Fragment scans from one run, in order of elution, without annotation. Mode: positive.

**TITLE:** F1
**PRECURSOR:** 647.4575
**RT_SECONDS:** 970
m/z,相対強度
518.359,1000
629.418,526
559.375,514
519.377,427
630.421,336
517.371,323
391.272,147
335.215,139
560.358,133
535.412,130
269.288,94
309.274,92
631.391,81
507.387,79
520.310,77
477.363,75
310.362,57
527.348,52
503.302,47
297.302,47
628.493,45
336.211,43
255.276,42
241.172,40
478.368,39
515.317,38
306.126,38
536.339,38

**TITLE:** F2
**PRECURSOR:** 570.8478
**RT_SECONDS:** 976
m/z,相対強度
553.322,1000
371.194,943
323.300,609
281.254,364
554.343,238
309.317,223
372.138,182
177.068,85
552.533,77
283.265,77
353.203,53
267.257,43
535.330,41
265.131,41
221.144,40
555.179,39
554.918,37
267.058,37
509.412,35
551.451,33
423.209,32
315.165,32
561.135,30

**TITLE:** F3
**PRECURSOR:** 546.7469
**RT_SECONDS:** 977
m/z,相対強度
255.224,1000
529.282,991
530.318,314
256.191,193
297.218,130
199.193,109
528.398,101
283.316,100
227.215,79
177.083,45
285.253,39
503.254,37
350.269,37
284.328,34
403.181,33
298.276,33
241.143,32
502.111,32

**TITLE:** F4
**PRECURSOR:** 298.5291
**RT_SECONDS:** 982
m/z,相対強度
281.181,1000
208.210,634
268.272,522
279.975,495
183.053,406
199.147,377
170.178,307
266.240,277
180.012,271
280.275,255
236.203,239
187.209,235
168.897,218
152.959,208
130.085,184
127.145,147
193.115,118
279.240,117
175.958,101
175.115,94
184.021,92
280.896,91
180.130,85
253.050,64
250.759,31

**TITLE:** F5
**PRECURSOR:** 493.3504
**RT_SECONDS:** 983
m/z,相対強度
381.249,1000
382.285,259
269.094,154
474.198,38
283.233,36
483.711,31
270.111,31

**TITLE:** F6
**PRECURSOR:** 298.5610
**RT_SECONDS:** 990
m/z,相対強度
280.015,1000
179.984,616
281.053,547
228.928,448
187.139,416
233.272,394
184.132,389
162.990,387
210.928,357
264.178,350
280.173,336
251.116,320
171.021,318
261.141,258
119.084,257
183.115,246
239.147,245
156.959,205
278.959,165
242.178,158
177.116,141
142.116,137
113.022,132
279.218,117
252.083,112
198.147,108
204.147,103
237.178,89

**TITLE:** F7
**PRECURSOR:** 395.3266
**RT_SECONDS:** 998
m/z,相対強度
377.310,1000
311.232,705
269.198,308
378.274,308
251.179,233
293.206,214
307.225,164
312.203,146
294.181,92
271.183,92
325.204,89
253.195,74
379.233,61
297.254,59
335.247,49
337.259,46
270.096,45
201.140,44
283.185,42
308.226,41
241.168,40
267.197,37
195.091,35
227.107,35
159.173,35
326.145,34
321.206,33
237.113,30

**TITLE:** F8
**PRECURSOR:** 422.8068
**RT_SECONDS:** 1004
m/z,相対強度
336.248,1000
337.283,322
134.146,209
148.124,121
405.286,120
351.307,105
350.261,96
338.278,90
407.331,88
322.285,67
239.096,49
377.223,39

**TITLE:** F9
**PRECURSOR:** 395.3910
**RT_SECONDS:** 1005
m/z,相対強度
377.273,1000
311.206,250
378.256,133
293.173,127
269.160,110
307.225,83
325.231,49
251.167,41
215.135,35
241.187,34
335.201,34

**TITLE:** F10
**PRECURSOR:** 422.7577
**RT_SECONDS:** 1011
m/z,相対強度
336.230,1000
337.241,284
405.229,141
407.315,127
148.085,93
351.286,92
350.274,89
134.118,82
322.216,72
239.122,61
406.285,53
377.212,38
338.288,36

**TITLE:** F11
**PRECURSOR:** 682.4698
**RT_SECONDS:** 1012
m/z,相対強度
233.154,1000
679.439,715
425.179,580
407.250,429
429.007,428
598.380,424
657.284,385
383.262,383
484.217,376
558.341,375
563.316,359
545.238,343
291.133,315
599.251,314
606.805,297
414.347,296
453.394,294
541.292,285
254.991,279
463.258,270
290.906,269
416.868,264
424.864,258
540.173,255
597.273,254

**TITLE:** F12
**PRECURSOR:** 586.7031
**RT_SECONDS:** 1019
m/z,相対強度
530.323,1000
474.308,722
531.320,309
475.268,297
476.286,60
283.263,46
532.301,33

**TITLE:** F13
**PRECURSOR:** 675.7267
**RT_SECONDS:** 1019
m/z,相対強度
521.321,1000
503.328,549
657.458,517
504.346,331
658.439,326
420.240,237
522.311,221
533.287,188
337.162,164
377.317,151
281.227,143
335.124,102
283.250,102
321.195,89
546.356,85
534.236,69
339.162,65
303.285,64
465.376,63
545.347,58
433.233,57
505.378,56
322.163,55
393.237,53
405.213,52
361.252,48
296.270,45
547.333,45

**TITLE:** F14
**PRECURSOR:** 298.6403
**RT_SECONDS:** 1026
m/z,相対強度
279.901,1000
281.139,984
180.022,924
280.058,771
279.174,691
239.097,591
280.212,437
250.789,402
123.110,317
251.788,271
262.959,238
227.147,213
146.991,203
154.147,170
138.991,158
100.107,130
133.897,109
253.083,95
270.332,92
104.929,74
251.103,64
220.083,64
254.267,47
271.141,46

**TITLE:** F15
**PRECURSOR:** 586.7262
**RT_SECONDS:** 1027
m/z,相対強度
530.304,1000
474.295,721
475.303,336
283.271,241
531.296,224
281.260,198
476.297,108
569.368,95
371.192,80
372.151,73
473.350,54
568.160,52
487.282,49
568.436,41
447.380,35
445.321,33
567.455,32

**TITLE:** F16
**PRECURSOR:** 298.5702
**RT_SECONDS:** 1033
m/z,相対強度
280.036,1000
170.022,703
253.186,621
268.334,379
261.267,339
279.805,295
133.115,213
238.147,197
153.147,195
271.272,177
183.116,162
278.178,147
265.147,132
146.928,124
235.927,102
239.116,100
207.176,99
235.021,98
111.116,98
221.021,91
270.270,85
263.052,77
137.111,65
252.834,59
147.884,48

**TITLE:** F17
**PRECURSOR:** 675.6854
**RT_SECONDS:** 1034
m/z,相対強度
545.318,1000
546.318,356
657.468,193
658.447,132
449.233,94
281.189,77
544.362,72
321.237,69
547.276,62
335.122,62
377.356,52
533.307,45
283.240,39
391.149,38
501.280,37
516.319,36
394.270,33
395.325,33
521.342,30
475.275,30

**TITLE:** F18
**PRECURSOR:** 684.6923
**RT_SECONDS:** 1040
m/z,相対強度
429.018,1000
430.012,297
355.023,237
430.978,89
358.946,75
356.062,65
268.974,63
324.952,32

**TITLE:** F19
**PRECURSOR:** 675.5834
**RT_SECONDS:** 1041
m/z,相対強度
545.348,1000
281.281,605
546.379,429
657.503,348
283.161,242
337.221,211
658.498,165
449.271,151
394.213,148
282.317,131
295.275,123
393.295,118
377.271,112
267.242,103
544.182,97
533.354,96
447.686,86
390.171,78
639.504,76
656.458,75
619.354,73
580.303,72
543.209,67
213.081,65
319.190,64
408.178,63
445.199,61
339.213,61

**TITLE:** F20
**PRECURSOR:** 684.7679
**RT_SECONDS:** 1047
m/z,相対強度
429.039,1000
430.042,318
355.035,314
431.018,110
356.058,87
358.973,65
324.996,61
268.929,56
357.134,44
428.405,33

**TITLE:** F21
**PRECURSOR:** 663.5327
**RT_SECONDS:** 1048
m/z,相対強度
607.328,1000
551.262,763
495.237,268
552.256,256
608.290,250
496.265,109
543.336,53
269.215,32

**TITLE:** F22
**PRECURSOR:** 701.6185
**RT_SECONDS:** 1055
m/z,相対強度
682.623,1000
683.597,453
233.164,139
664.742,119
684.528,92
503.219,89
599.276,67
674.430,65
501.805,63
475.232,63
665.642,61
522.411,61
445.019,56
431.240,53
685.502,53
429.264,52
588.428,51
309.229,50
234.136,48
654.310,47
407.243,47
632.354,47
355.047,47
457.353,47
444.274,46
631.408,45
465.272,43
689.606,43

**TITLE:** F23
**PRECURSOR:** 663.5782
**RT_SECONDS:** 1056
m/z,相対強度
607.307,1000
551.315,757
552.265,347
495.225,314
608.277,258
496.215,154
543.329,74
283.312,46
606.865,33
644.312,32

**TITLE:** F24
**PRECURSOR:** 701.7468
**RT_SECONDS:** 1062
m/z,相対強度
682.622,1000
683.586,585
503.249,156
309.298,96
684.543,90
664.566,87
684.301,84
665.633,69
616.359,59
646.666,53
674.365,51
664.822,50
447.324,45
634.644,44
614.492,37
540.643,36
282.335,36
418.491,36
465.339,36
415.658,35
600.867,35
679.374,35
281.240,34
556.443,33
444.717,33
673.413,32
672.427,31
359.010,30

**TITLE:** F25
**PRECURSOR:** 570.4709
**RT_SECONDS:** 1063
m/z,相対強度
553.333,1000
371.218,984
554.337,356
372.183,207
552.299,113
283.179,101
551.451,100
271.141,73
327.151,68
555.232,68
183.208,58
307.235,55
177.080,55
552.479,52
311.261,51
315.231,50
265.150,50
550.488,50
524.731,50
551.067,46
548.124,37
526.185,36
415.210,35
568.498,34
181.897,34
292.209,33
464.811,32
560.813,32

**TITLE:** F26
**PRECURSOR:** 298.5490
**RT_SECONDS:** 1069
m/z,相対強度
280.120,1000
180.007,427
281.041,195
155.147,112
279.278,86
250.841,80
252.812,72
190.771,67
295.928,63
173.111,63
253.225,62
294.708,61
275.023,56
263.100,55
255.741,52
109.089,50
181.045,50
265.990,46
241.253,45
242.991,45
236.934,44
250.990,41
278.849,41
293.827,40
175.209,37

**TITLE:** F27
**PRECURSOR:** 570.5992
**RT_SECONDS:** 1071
m/z,相対強度
371.173,1000
553.332,973
554.342,233
552.453,138
372.254,102
560.535,84
283.194,70
529.995,59
536.380,57
496.986,53
315.088,50
549.483,47
177.052,47
491.254,43
265.061,43
547.332,40
549.967,39
525.648,38
426.675,38
523.814,36
502.536,36
509.280,34
327.130,32
513.332,31
554.872,31
420.779,30

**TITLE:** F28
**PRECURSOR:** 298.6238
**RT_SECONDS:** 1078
m/z,相対強度
280.056,1000
180.005,413
279.046,159
281.097,94
279.305,81
273.750,62
193.057,50
186.969,50
185.897,44
291.337,38
261.045,38
280.820,38
171.084,35
233.247,35
152.961,32
139.991,32

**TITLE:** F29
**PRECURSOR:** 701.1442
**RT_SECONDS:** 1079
m/z,相対強度
682.627,1000
683.602,380
664.593,132
684.642,89
665.675,76
646.656,45
647.593,34
682.963,30
282.295,30

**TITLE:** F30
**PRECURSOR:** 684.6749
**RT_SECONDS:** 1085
m/z,相対強度
429.019,1000
355.040,241
430.037,210
431.024,136
668.613,121
666.643,82
668.255,82
268.963,75
664.575,70
358.993,63
356.097,55
667.381,34
666.401,31
359.935,31
326.074,30

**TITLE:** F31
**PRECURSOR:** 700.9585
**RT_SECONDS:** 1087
m/z,相対強度
682.629,1000
683.582,393
664.629,153
665.585,65
282.285,54
684.595,52

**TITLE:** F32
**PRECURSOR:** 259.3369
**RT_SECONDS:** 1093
m/z,相対強度
173.953,1000
235.786,459
240.223,404
241.832,237
250.742,153
238.955,122
240.972,118
222.913,105
239.795,104
216.810,84
199.084,83
216.178,78
179.991,60
254.803,54
214.897,47
243.990,45
212.986,44
183.995,43
199.835,41
216.959,37
237.021,35
231.182,34
218.053,32
239.075,32
242.250,32

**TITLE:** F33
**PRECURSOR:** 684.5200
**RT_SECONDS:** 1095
m/z,相対強度
429.027,1000
430.003,318
355.030,289
668.304,185
431.002,178
666.637,164
665.629,72
358.992,71
667.400,57
268.928,56
356.033,50
360.881,46
284.959,46
637.645,46
324.954,45
636.409,45
664.586,45
616.253,39
357.046,39
445.118,38
428.382,37
639.445,35
363.156,35
363.957,34
667.669,32
669.208,32
359.781,31
553.689,31

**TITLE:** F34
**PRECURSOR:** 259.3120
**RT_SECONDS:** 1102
m/z,相対強度
235.807,1000
173.954,971
241.812,363
133.105,176
187.147,143
181.990,132
238.959,105
212.755,100
212.170,96
240.047,96
149.053,92
235.084,88
222.991,82
145.922,81
203.209,77
241.018,70
230.851,68
216.822,65
214.022,53
211.053,53
123.051,52

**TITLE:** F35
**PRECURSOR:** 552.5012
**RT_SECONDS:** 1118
m/z,相対強度
361.863,1000
492.310,206
492.817,172
359.872,148
473.968,147
491.276,144
490.900,137
495.449,137
362.919,131
523.246,121
494.127,113
494.752,113
522.719,109
493.132,103
494.975,101
522.933,96
523.798,90
493.353,85
512.098,84
473.238,84
492.033,76
473.545,75
522.033,73
462.804,71
524.955,69
524.154,68
520.600,68
489.573,67

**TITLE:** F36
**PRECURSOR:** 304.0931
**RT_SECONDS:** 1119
m/z,相対強度
280.783,1000
281.768,185
283.313,102
276.819,91
281.268,64
284.130,36
285.210,32

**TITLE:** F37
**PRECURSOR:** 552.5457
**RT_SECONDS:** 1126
m/z,相対強度
361.857,1000
491.340,203
492.184,198
523.580,183
522.857,161
492.925,160
494.738,149
491.055,146
362.831,137
359.910,129
523.872,126
474.072,124
496.249,120
475.236,115
473.297,111
489.782,108
490.493,102
490.707,98
523.178,97
494.313,95
495.109,90
522.305,90
492.495,89
493.241,70
535.640,66
520.728,66
490.078,65
522.048,62

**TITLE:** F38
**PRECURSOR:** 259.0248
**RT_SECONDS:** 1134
m/z,相対強度
235.791,1000
174.007,599
216.901,484
236.801,361
241.883,358
254.931,298
239.925,232
241.021,166
116.116,164
237.051,130
226.928,121
230.897,115
222.970,113
239.042,111
234.805,110
240.248,108
213.016,101
234.987,99
236.203,97
254.740,95
198.178,83
242.027,78
228.897,76
178.053,70
130.053,58
230.111,54
243.964,53
253.960,49

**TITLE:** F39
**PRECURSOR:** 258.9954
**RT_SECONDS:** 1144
m/z,相対強度
235.790,1000
241.215,269
225.991,243
231.084,212
213.115,166
145.116,162
216.865,153
239.987,135
189.241,131
212.851,125
241.747,122
174.023,109
237.082,101
239.115,93
211.052,81
252.928,79
214.991,63
147.131,55
109.106,49

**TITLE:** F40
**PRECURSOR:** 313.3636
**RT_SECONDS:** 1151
m/z,相対強度
257.259,1000
239.125,577
296.831,474
268.241,461
297.150,336
258.178,308
309.866,307
221.139,298
286.274,274
225.990,263
196.991,258
191.085,255
112.084,241
172.991,219
200.959,219
296.271,216
122.076,197
150.053,189
237.209,181
282.115,153
187.209,130
137.116,125
249.972,104
180.145,91
283.802,82
285.957,71
247.111,50
242.205,44

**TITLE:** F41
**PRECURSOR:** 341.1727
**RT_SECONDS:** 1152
m/z,相対強度
265.235,1000
215.022,491
323.274,444
183.085,341
285.242,308
139.053,304
229.115,279
314.241,240
257.147,221
234.022,219
239.242,216
282.178,213
335.993,204
275.741,201
324.278,198
185.147,193
237.272,183
322.990,173
312.241,172
313.272,169
303.314,156
299.147,153
241.178,140
300.053,129
123.105,126
321.240,121
125.085,111
322.265,110

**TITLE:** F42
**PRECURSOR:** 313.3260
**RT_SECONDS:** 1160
m/z,相対強度
266.036,1000
278.897,968
293.088,789
171.116,754
310.240,669
292.804,586
278.147,567
257.205,559
269.772,546
237.117,466
221.959,402
294.179,399
242.084,354
275.072,344
292.115,340
237.277,299
267.088,290
229.178,283
213.125,270
124.116,265
283.178,244
237.835,243
190.116,220
258.209,216
239.177,213
137.084,212
225.146,202
131.146,193

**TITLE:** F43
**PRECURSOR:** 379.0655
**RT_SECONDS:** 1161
m/z,相対強度
251.160,1000
171.090,860
253.079,744
157.132,594
159.104,550
145.048,528
361.208,519
197.107,469
295.165,467
195.151,461
211.109,448
227.152,369
310.178,363
237.117,344
334.028,338
254.146,316
252.252,313
135.124,281
267.141,273
309.237,265
133.081,256
319.053,247
188.959,238
242.196,235
169.060,227
293.186,225
208.960,209
125.128,199

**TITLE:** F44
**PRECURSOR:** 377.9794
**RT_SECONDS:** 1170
m/z,相対強度
251.159,1000
253.226,862
159.053,788
157.026,478
172.052,388
171.075,381
293.341,323
295.147,308
252.172,257
213.928,231
213.241,227
133.013,225
265.209,207
163.172,200
252.881,196
226.132,192
342.835,188
185.053,186
215.147,167
279.239,164
245.303,162
181.169,149
255.253,141
183.146,127
349.959,127
173.210,126
197.133,124
354.711,123

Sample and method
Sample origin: Fungi
Instrument: amaZon X
Preparation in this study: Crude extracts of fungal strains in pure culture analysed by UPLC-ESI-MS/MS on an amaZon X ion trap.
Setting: root endosphere isolate
Method: UPLC-ESI-MS/MS, amaZon X
Material: crude extract of pure fungal culture
Study: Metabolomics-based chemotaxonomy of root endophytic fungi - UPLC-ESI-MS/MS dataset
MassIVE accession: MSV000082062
